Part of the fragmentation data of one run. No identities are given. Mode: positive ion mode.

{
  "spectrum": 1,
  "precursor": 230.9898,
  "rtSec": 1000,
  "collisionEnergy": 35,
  "mz_array": [70.0221, 81.0551, 85.8680, 113.9612, 114.9137, 127.0130, 130.9551, 135.0165, 140.0936, 142.0198, 143.0909, 144.1197, 147.0280, 152.9209, 156.9975, 157.9327, 159.0011, 161.1430, 167.9620, 168.9382, 170.1947, 171.1731, 172.1682, 183.8998, 184.9104, 186.0407, 187.0806, 188.8985, 200.0212, 201.2154, 202.1164, 203.1655, 212.0866, 213.0455, 214.1805, 214.9664],
  "intensity_array": [13, 4, 4, 10, 10, 13, 5, 5, 5, 19, 21, 4, 12, 3, 11, 10, 26, 5, 11, 21, 6, 10, 6, 42, 57, 5, 18, 7, 4, 8, 6, 35, 50, 100, 37, 4]
}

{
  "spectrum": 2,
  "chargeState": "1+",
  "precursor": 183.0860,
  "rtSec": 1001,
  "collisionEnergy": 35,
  "mz_array": [68.9722, 86.9093, 98.8983, 110.9822, 129.0396, 141.9706, 146.9775, 165.0022],
  "intensity_array": [4, 1, 3, 3, 12, 5, 67, 100]
}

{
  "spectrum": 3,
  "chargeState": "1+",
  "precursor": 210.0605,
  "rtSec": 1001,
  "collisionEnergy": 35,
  "mz_array": [174.8858, 192.8563],
  "intensity_array": [5, 100]
}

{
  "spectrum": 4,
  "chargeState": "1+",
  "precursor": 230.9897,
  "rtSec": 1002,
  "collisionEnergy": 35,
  "mz_array": [70.9593, 98.0470, 99.0265, 101.9293, 112.9221, 113.9757, 114.8705, 121.0166, 125.8658, 126.9560, 128.8974, 129.9036, 133.0724, 142.0128, 143.0888, 146.9249, 157.1293, 157.8984, 158.9615, 161.1658, 167.1152, 167.9582, 169.0413, 170.0757, 170.9321, 175.2192, 183.9827, 184.9818, 187.0708, 189.1389, 199.1483, 202.0683, 203.1435, 212.0654, 213.0305, 214.1361],
  "intensity_array": [5, 4, 6, 5, 4, 8, 9, 6, 4, 8, 9, 9, 7, 12, 33, 8, 7, 8, 16, 5, 4, 12, 26, 4, 7, 8, 38, 69, 8, 10, 5, 6, 15, 43, 100, 38]
}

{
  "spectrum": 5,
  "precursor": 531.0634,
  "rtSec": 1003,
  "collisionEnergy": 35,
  "mz_array": [248.9546, 277.0308, 278.9824, 289.0406, 306.8483, 309.0104, 336.6697, 350.9207, 359.0948, 369.0461, 376.3503, 377.2674, 394.8942, 397.0204, 412.9961, 414.0253, 513.2114],
  "intensity_array": [2, 22, 1, 5, 29, 5, 15, 5, 1, 19, 2, 4, 3, 100, 5, 3, 1]
}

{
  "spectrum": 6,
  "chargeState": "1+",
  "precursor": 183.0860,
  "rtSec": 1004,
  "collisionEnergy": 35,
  "mz_array": [60.0564, 68.0200, 69.0143, 85.9619, 102.1146, 104.0184, 104.9151, 112.0137, 117.1217, 122.1082, 123.9038, 124.9228, 127.8839, 129.9930, 138.0634, 139.9944, 141.8796, 142.9451, 147.9863, 156.0464, 161.0736, 164.8107, 166.0293, 166.9531],
  "intensity_array": [11, 2, 4, 39, 1, 1, 2, 20, 1, 2, 7, 9, 2, 5, 18, 9, 7, 8, 37, 9, 3, 2, 100, 4]
}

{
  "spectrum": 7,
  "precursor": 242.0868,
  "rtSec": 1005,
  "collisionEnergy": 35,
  "mz_array": [71.0573, 79.9300, 83.0403, 84.0267, 84.9849, 98.0827, 113.9494, 115.8756, 125.9267, 128.0542, 129.1112, 135.1590, 144.0604, 145.1128, 151.0385, 152.0486, 153.0139, 153.9700, 158.0801, 168.0423, 172.1096, 177.1072, 177.9921, 183.0640, 185.0077, 188.2393, 189.0773, 195.9884, 197.0570, 199.1037, 206.8454, 210.1521, 213.1295, 214.1366, 223.9390, 224.9852],
  "intensity_array": [2, 2, 2, 22, 2, 5, 1, 2, 1, 31, 5, 1, 18, 2, 1, 2, 2, 2, 5, 2, 1, 7, 1, 11, 1, 2, 10, 100, 18, 2, 9, 2, 6, 3, 60, 40]
}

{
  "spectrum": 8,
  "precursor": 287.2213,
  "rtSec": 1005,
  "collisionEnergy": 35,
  "mz_array": [94.0208, 109.0680, 123.9179, 124.9534, 130.0294, 146.1622, 155.1745, 159.0416, 161.0647, 163.0849, 170.1765, 173.1850, 174.9903, 185.9908, 187.0616, 188.9722, 199.1106, 201.0732, 203.0805, 205.9814, 206.9616, 213.1499, 216.1375, 223.0962, 225.0164, 225.8843, 227.0266, 231.0851, 241.1563, 242.0426, 245.2224, 252.0588, 268.9348, 270.1091, 278.0544, 285.2911],
  "intensity_array": [2, 4, 56, 61, 3, 2, 2, 4, 2, 4, 2, 4, 16, 3, 13, 14, 3, 3, 28, 14, 9, 10, 2, 17, 34, 2, 7, 5, 30, 11, 9, 3, 100, 10, 3, 2]
}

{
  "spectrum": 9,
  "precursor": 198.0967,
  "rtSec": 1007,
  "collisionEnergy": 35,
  "mz_array": [67.0426, 68.8794, 71.0336, 71.9816, 78.9658, 80.9534, 82.9482, 83.9709, 84.9420, 85.9192, 90.9839, 92.9643, 94.9794, 95.9298, 96.9688, 99.9743, 106.9283, 109.0442, 111.1017, 113.9978, 121.0243, 123.0599, 124.0735, 125.0700, 128.0320, 135.0966, 138.0395, 139.1376, 142.0925, 152.0340, 153.9727, 156.1414, 162.9399, 170.1167, 180.0050, 180.9072],
  "intensity_array": [11, 51, 12, 22, 16, 40, 89, 3, 4, 17, 7, 37, 42, 6, 100, 24, 57, 17, 39, 33, 48, 11, 9, 18, 35, 9, 6, 9, 9, 15, 4, 14, 23, 4, 81, 6]
}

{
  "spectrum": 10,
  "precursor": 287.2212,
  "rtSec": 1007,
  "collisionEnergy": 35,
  "mz_array": [124.0380, 125.0321, 144.8850, 148.1173, 151.1431, 155.0888, 160.9229, 163.1122, 169.0923, 171.0976, 174.8559, 179.0732, 186.9254, 188.9317, 193.2431, 198.9002, 201.0279, 203.0631, 204.8427, 206.0717, 206.9765, 220.1501, 222.9695, 224.8315, 226.0485, 227.1468, 228.1599, 236.0267, 240.9860, 243.2096, 251.1461, 258.9276, 269.1999, 270.0115, 271.1325, 278.1682],
  "intensity_array": [74, 96, 24, 5, 10, 4, 7, 13, 4, 4, 27, 4, 17, 25, 4, 15, 8, 46, 5, 37, 19, 12, 18, 31, 8, 15, 5, 4, 34, 5, 12, 42, 100, 23, 17, 45]
}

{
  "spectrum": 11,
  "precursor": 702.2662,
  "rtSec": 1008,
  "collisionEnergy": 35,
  "mz_array": [513.2753, 536.2559, 685.1463],
  "intensity_array": [46, 100, 16]
}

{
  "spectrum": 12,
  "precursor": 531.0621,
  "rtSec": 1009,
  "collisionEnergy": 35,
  "mz_array": [177.1741, 248.9113, 276.9983, 289.0562, 307.0831, 308.9622, 336.6913, 339.0273, 351.0741, 369.0626, 375.9589, 376.7554, 377.7612, 379.0506, 394.8797, 396.9863, 412.9332, 413.9164, 512.9428],
  "intensity_array": [1, 3, 19, 4, 23, 4, 17, 2, 8, 21, 1, 1, 2, 2, 2, 100, 4, 4, 2]
}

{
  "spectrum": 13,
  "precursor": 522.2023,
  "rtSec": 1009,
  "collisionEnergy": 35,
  "mz_array": [189.0432, 284.2194, 291.2243, 293.0430, 306.6956, 313.0207, 319.2247, 324.2935, 325.0811, 342.0480, 342.9635, 345.0927, 349.9869, 386.0667, 386.6903, 388.1724, 427.0884, 429.0580, 440.5293, 475.7589, 477.4467, 486.3582, 487.1322, 504.6744, 505.2948],
  "intensity_array": [8, 9, 28, 21, 9, 15, 11, 21, 51, 22, 85, 10, 10, 11, 31, 34, 20, 22, 62, 18, 64, 61, 51, 100, 23]
}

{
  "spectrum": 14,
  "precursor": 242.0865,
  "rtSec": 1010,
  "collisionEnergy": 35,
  "mz_array": [83.9719, 84.9612, 98.0502, 100.1317, 114.0518, 121.1159, 124.1213, 126.1123, 128.0479, 129.0229, 144.0756, 145.1738, 151.8988, 153.0955, 158.0210, 163.0897, 167.9075, 169.1018, 171.1315, 172.0624, 176.9290, 182.1319, 183.0384, 188.9637, 196.0700, 197.1399, 198.0897, 201.0005, 206.0259, 206.9290, 213.2462, 214.1320, 220.9686, 223.2727, 223.9896, 225.0028],
  "intensity_array": [23, 1, 4, 1, 1, 1, 2, 2, 28, 5, 13, 3, 2, 2, 6, 2, 3, 1, 2, 2, 6, 4, 12, 8, 100, 19, 4, 2, 4, 9, 6, 5, 2, 9, 74, 41]
}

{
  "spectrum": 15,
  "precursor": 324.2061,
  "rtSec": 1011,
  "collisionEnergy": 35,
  "mz_array": [212.1792, 261.9593, 268.1365, 278.0463, 279.0178, 287.7852, 306.0543],
  "intensity_array": [3, 3, 100, 1, 1, 1, 3]
}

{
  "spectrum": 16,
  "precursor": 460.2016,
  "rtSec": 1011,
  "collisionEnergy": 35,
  "mz_array": [132.9951, 145.0175, 156.9402, 177.0553, 178.0208, 217.0217, 251.2546, 254.7165, 259.0596, 265.2918, 271.0961, 277.0316, 279.9335, 283.2219, 288.7169, 297.7659, 306.7245, 309.3104, 325.0106, 326.0688, 354.2476, 356.0225, 370.9629, 372.3825, 378.7121, 389.3570, 396.3098, 397.1257, 398.2578, 411.3209, 413.7915, 415.4791, 441.0614, 442.4301, 443.1427, 450.5085],
  "intensity_array": [12, 18, 10, 12, 15, 12, 10, 10, 10, 24, 10, 27, 100, 10, 12, 96, 10, 60, 55, 9, 19, 15, 23, 28, 13, 10, 10, 13, 20, 10, 35, 71, 19, 71, 15, 20]
}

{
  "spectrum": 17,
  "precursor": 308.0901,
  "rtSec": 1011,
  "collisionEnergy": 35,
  "mz_array": [144.0143, 161.8900, 178.9451, 233.0984, 245.0753, 272.0126, 290.1879],
  "intensity_array": [3, 25, 100, 16, 1, 1, 10]
}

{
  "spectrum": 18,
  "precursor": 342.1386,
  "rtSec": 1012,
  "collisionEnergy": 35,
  "mz_array": [117.9663, 124.1371, 129.9426, 133.0532, 134.9982, 139.0887, 156.8566, 163.0864, 165.9626, 174.8709, 185.9340, 189.1401, 201.0128, 207.2157, 216.0553, 225.9767, 227.2782, 228.0263, 239.0793, 248.2837, 252.1278, 263.1244, 267.2377, 269.3158, 278.1461, 279.2079, 283.1614, 284.1539, 288.7555, 296.3141, 297.1392, 306.1979, 307.0874, 314.2628, 324.2476, 325.1089],
  "intensity_array": [77, 4, 1, 4, 2, 2, 1, 4, 2, 6, 3, 1, 2, 2, 2, 2, 2, 3, 2, 4, 3, 1, 4, 3, 1, 5, 7, 1, 5, 15, 11, 8, 17, 100, 76, 18]
}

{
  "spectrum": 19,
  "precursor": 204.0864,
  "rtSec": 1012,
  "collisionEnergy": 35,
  "mz_array": [67.9809, 80.9482, 82.8865, 84.0311, 84.9175, 87.9266, 96.9112, 99.1336, 108.0595, 110.0958, 114.0015, 117.0480, 120.0440, 125.8781, 126.9518, 133.0171, 137.9920, 140.1839, 143.9291, 144.9872, 150.1077, 156.0003, 158.0587, 161.2024, 162.0415, 163.0657, 168.0487, 171.9346, 172.8889, 173.9717, 175.8987, 181.0740, 183.1306, 186.0205, 187.0123],
  "intensity_array": [2, 1, 9, 10, 21, 1, 6, 2, 3, 1, 74, 1, 1, 44, 9, 4, 28, 2, 21, 61, 8, 19, 18, 2, 14, 6, 100, 1, 1, 2, 9, 2, 4, 76, 28]
}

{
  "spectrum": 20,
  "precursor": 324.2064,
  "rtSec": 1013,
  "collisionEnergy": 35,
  "mz_array": [206.9936, 212.1415, 261.9995, 268.1375, 279.1944, 306.0468],
  "intensity_array": [1, 3, 2, 100, 1, 3]
}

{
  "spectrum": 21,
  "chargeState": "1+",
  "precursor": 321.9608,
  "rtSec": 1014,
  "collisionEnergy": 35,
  "mz_array": [116.0123, 118.0659, 129.9697, 160.0828, 174.0345, 176.0496, 193.0440, 231.9765, 260.0922, 276.0239, 278.0016, 303.0485, 304.1097],
  "intensity_array": [1, 1, 3, 1, 2, 2, 4, 1, 2, 1, 100, 2, 4]
}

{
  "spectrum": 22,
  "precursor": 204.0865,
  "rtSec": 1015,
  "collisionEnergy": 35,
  "mz_array": [59.9723, 82.9854, 84.0279, 84.9767, 95.9925, 96.9270, 97.9382, 98.9704, 108.9702, 110.0056, 113.8985, 115.9615, 126.0027, 127.0516, 131.8700, 133.8902, 138.0112, 143.9239, 145.0268, 145.9639, 147.0842, 147.9947, 150.0303, 156.1084, 157.9326, 159.0183, 161.9638, 162.9954, 167.9819, 168.9998, 172.0791, 175.1045, 176.0513, 181.1028, 186.0130, 187.0344],
  "intensity_array": [72, 6, 10, 22, 19, 3, 3, 2, 3, 1, 69, 2, 53, 9, 3, 2, 25, 34, 51, 3, 2, 1, 4, 28, 17, 2, 7, 7, 100, 4, 2, 4, 4, 4, 98, 17]
}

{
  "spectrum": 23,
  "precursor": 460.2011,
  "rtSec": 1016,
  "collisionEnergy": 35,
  "mz_array": [133.0656, 221.1374, 247.2254, 253.0543, 274.8467, 280.2560, 283.3215, 289.0892, 297.8681, 302.9029, 306.3230, 309.3585, 310.1673, 311.1268, 325.0187, 328.1552, 338.6520, 342.6696, 345.2179, 361.7741, 370.1297, 371.3549, 388.8960, 395.7076, 397.1140, 398.2528, 404.1668, 407.3448, 415.0139, 415.9370, 417.9936, 419.0669, 423.5198, 425.1736, 442.4188, 443.3112],
  "intensity_array": [13, 6, 12, 10, 13, 41, 7, 12, 100, 7, 11, 58, 21, 4, 40, 17, 7, 6, 16, 25, 9, 12, 8, 5, 18, 6, 5, 8, 76, 7, 5, 10, 4, 20, 42, 21]
}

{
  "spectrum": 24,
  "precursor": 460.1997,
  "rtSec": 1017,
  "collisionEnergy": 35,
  "mz_array": [133.1558, 162.1112, 176.2042, 177.1782, 181.1743, 187.1700, 188.9652, 221.0223, 231.0197, 257.2190, 269.9626, 276.2354, 280.0606, 289.2787, 297.8446, 309.3738, 323.0490, 324.0996, 324.8646, 326.0540, 326.9508, 328.1413, 347.1657, 361.9860, 373.8451, 380.1727, 384.4427, 386.1383, 397.0710, 413.9400, 415.2122, 416.0800, 424.1025, 424.9372, 441.9353, 443.1949],
  "intensity_array": [17, 7, 20, 20, 9, 9, 7, 19, 14, 9, 12, 10, 35, 15, 61, 100, 11, 13, 46, 15, 13, 7, 19, 17, 9, 13, 10, 9, 24, 17, 54, 14, 27, 10, 26, 15]
}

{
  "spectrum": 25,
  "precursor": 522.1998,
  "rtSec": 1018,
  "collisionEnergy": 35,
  "mz_array": [190.9429, 253.1370, 282.3295, 300.0892, 313.3324, 314.3386, 325.0676, 334.2426, 342.9681, 351.7023, 358.3622, 370.3588, 384.0559, 388.0733, 478.1771, 486.9026, 502.0086, 503.5467, 504.4725, 505.4332],
  "intensity_array": [11, 9, 13, 9, 17, 7, 100, 12, 50, 44, 17, 6, 14, 9, 4, 38, 19, 25, 94, 18]
}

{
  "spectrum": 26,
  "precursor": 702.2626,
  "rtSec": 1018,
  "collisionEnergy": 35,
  "mz_array": [265.1414, 359.9842, 389.4199, 492.4761, 512.2843, 519.3988, 567.8192, 604.2537, 683.9054],
  "intensity_array": [28, 66, 33, 44, 52, 70, 30, 100, 95]
}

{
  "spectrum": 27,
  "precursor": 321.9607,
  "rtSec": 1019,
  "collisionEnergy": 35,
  "mz_array": [129.9052, 174.1150, 193.0715, 231.9821, 259.3244, 260.0299, 277.9579, 303.0943, 304.0638],
  "intensity_array": [1, 2, 2, 2, 1, 2, 100, 1, 3]
}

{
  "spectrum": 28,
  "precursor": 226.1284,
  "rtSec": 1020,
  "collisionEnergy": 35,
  "mz_array": [119.9884, 144.0751, 162.8393, 180.0717, 185.0447, 190.9418, 198.0977, 207.9225, 208.7717, 209.9216],
  "intensity_array": [1, 1, 9, 4, 1, 18, 2, 47, 100, 3]
}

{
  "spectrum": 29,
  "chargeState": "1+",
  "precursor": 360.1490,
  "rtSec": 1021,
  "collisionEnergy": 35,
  "mz_array": [126.9369, 144.8519, 162.9612, 179.9344, 198.0351, 206.0455, 228.0917, 243.0464, 258.7155, 276.7575, 289.0898, 306.0882, 306.8772, 324.7643, 341.4065, 342.7510],
  "intensity_array": [6, 2, 5, 2, 6, 1, 2, 1, 5, 3, 8, 2, 7, 100, 18, 79]
}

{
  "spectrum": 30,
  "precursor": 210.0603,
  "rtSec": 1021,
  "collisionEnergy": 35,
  "mz_array": [174.8392, 192.8223],
  "intensity_array": [6, 100]
}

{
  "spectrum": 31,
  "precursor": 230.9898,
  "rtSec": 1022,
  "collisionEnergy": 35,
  "mz_array": [84.8867, 110.9869, 113.9073, 114.8934, 124.9388, 126.9768, 127.8905, 128.9372, 139.9751, 140.9512, 141.9960, 143.0510, 146.9677, 155.1194, 156.8667, 157.9462, 159.0205, 168.0537, 168.9536, 170.9753, 175.1612, 183.9326, 184.9069, 185.9700, 186.8688, 188.1454, 189.0933, 189.9094, 198.9708, 202.0325, 203.1588, 207.7863, 212.0936, 213.0085, 214.1455, 221.0718],
  "intensity_array": [3, 7, 10, 3, 5, 11, 7, 5, 8, 8, 13, 26, 10, 6, 5, 10, 17, 12, 13, 11, 4, 18, 48, 8, 5, 4, 8, 25, 5, 10, 14, 4, 44, 100, 24, 3]
}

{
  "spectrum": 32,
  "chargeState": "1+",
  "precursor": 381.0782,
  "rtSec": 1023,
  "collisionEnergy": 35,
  "mz_array": [130.1187, 162.0337, 180.0071, 187.0687, 195.2025, 201.0429, 202.1023, 213.0039, 219.0893, 229.0845, 234.2056, 247.1356, 251.0729, 252.2024, 263.9531, 265.1324, 273.0374, 274.9131, 283.2211, 291.0735, 299.1542, 305.0228, 307.2615, 319.0289, 321.1329, 335.1884, 336.2407, 337.1689, 339.2624, 344.4237, 345.0253, 352.2151, 353.1776, 362.3499, 363.0495, 365.0708],
  "intensity_array": [8, 2, 1, 2, 1, 46, 2, 3, 51, 1, 2, 5, 19, 6, 2, 5, 3, 8, 2, 29, 1, 1, 2, 55, 4, 3, 5, 12, 2, 3, 28, 1, 4, 8, 100, 1]
}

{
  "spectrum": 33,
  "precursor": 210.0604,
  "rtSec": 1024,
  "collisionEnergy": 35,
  "mz_array": [174.8578, 192.8303],
  "intensity_array": [5, 100]
}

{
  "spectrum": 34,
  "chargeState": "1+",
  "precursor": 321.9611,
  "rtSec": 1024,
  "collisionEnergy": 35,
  "mz_array": [118.0620, 129.9475, 173.9436, 176.0775, 193.0237, 260.0659, 275.0534, 276.0734, 278.0070, 303.0536, 304.0461],
  "intensity_array": [2, 4, 3, 2, 5, 2, 1, 2, 100, 2, 4]
}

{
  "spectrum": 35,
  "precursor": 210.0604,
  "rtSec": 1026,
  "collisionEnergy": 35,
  "mz_array": [164.0197, 174.8877, 192.8223],
  "intensity_array": [1, 5, 100]
}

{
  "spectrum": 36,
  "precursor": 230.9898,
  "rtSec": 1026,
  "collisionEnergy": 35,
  "mz_array": [70.0443, 86.0795, 120.9269, 123.9010, 127.0114, 128.0682, 129.0386, 130.0488, 136.9505, 140.0879, 140.9790, 142.0436, 143.0568, 145.0008, 146.8845, 158.8516, 161.1426, 167.9131, 169.0072, 170.0146, 171.0111, 172.1620, 184.1047, 184.9845, 187.1101, 189.1461, 194.1913, 195.1164, 199.1010, 200.1797, 202.2411, 203.2148, 212.1999, 213.0955, 214.0437, 222.1415],
  "intensity_array": [3, 3, 4, 4, 22, 3, 6, 6, 3, 6, 7, 17, 21, 4, 21, 13, 4, 10, 17, 3, 9, 7, 27, 48, 15, 13, 3, 6, 4, 4, 8, 29, 57, 100, 14, 4]
}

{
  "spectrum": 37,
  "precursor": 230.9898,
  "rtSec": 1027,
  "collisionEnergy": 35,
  "mz_array": [101.9924, 113.0895, 113.9084, 115.0685, 120.9268, 125.0221, 126.8950, 129.9916, 131.0302, 136.8687, 137.8650, 140.1262, 140.8793, 141.9820, 143.0262, 146.9924, 157.8733, 158.8471, 167.9489, 168.9929, 170.8660, 172.1535, 174.9716, 182.8274, 183.8878, 185.0166, 187.0470, 189.0378, 189.8949, 194.1566, 195.1945, 202.0419, 203.1502, 212.0760, 213.0800, 214.0906],
  "intensity_array": [2, 2, 5, 4, 4, 4, 6, 5, 4, 4, 2, 9, 5, 15, 24, 7, 8, 12, 5, 20, 5, 3, 3, 3, 17, 50, 6, 9, 3, 2, 4, 9, 18, 27, 100, 24]
}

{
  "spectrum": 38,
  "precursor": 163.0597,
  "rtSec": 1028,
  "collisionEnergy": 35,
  "mz_array": [55.0006, 61.0927, 65.0850, 79.0622, 84.8953, 89.0333, 90.8725, 91.9600, 92.9834, 95.0711, 99.0425, 101.0173, 102.9873, 104.8906, 107.0467, 109.0012, 113.1500, 116.9553, 120.0065, 120.9755, 121.8801, 123.1213, 126.9845, 129.8570, 131.0081, 135.0804, 139.9632, 145.0582, 146.0355],
  "intensity_array": [2, 2, 2, 3, 3, 6, 6, 5, 2, 3, 1, 2, 18, 4, 70, 2, 2, 100, 6, 34, 9, 2, 17, 1, 8, 32, 5, 76, 2]
}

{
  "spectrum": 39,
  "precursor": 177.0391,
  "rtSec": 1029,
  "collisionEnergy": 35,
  "mz_array": [94.9246, 128.9446, 140.8808, 148.9942, 154.0398, 158.8492],
  "intensity_array": [5, 7, 100, 4, 2, 7]
}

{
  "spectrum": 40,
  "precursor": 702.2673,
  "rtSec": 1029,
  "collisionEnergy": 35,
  "mz_array": [210.7989, 510.1462, 535.2411, 536.0767, 537.7731, 666.2086, 684.9783, 686.2399],
  "intensity_array": [63, 34, 36, 75, 55, 100, 25, 50]
}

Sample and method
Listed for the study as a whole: Petroselinum crispum, blank sample
Mass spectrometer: LTQ-FT (Thermo Fisher Scientific)
Sample: treatment: greenhouse grown; organism: Petroselinum crispum; cultivar: Paramount
Title: LC-MS analysis of parsley
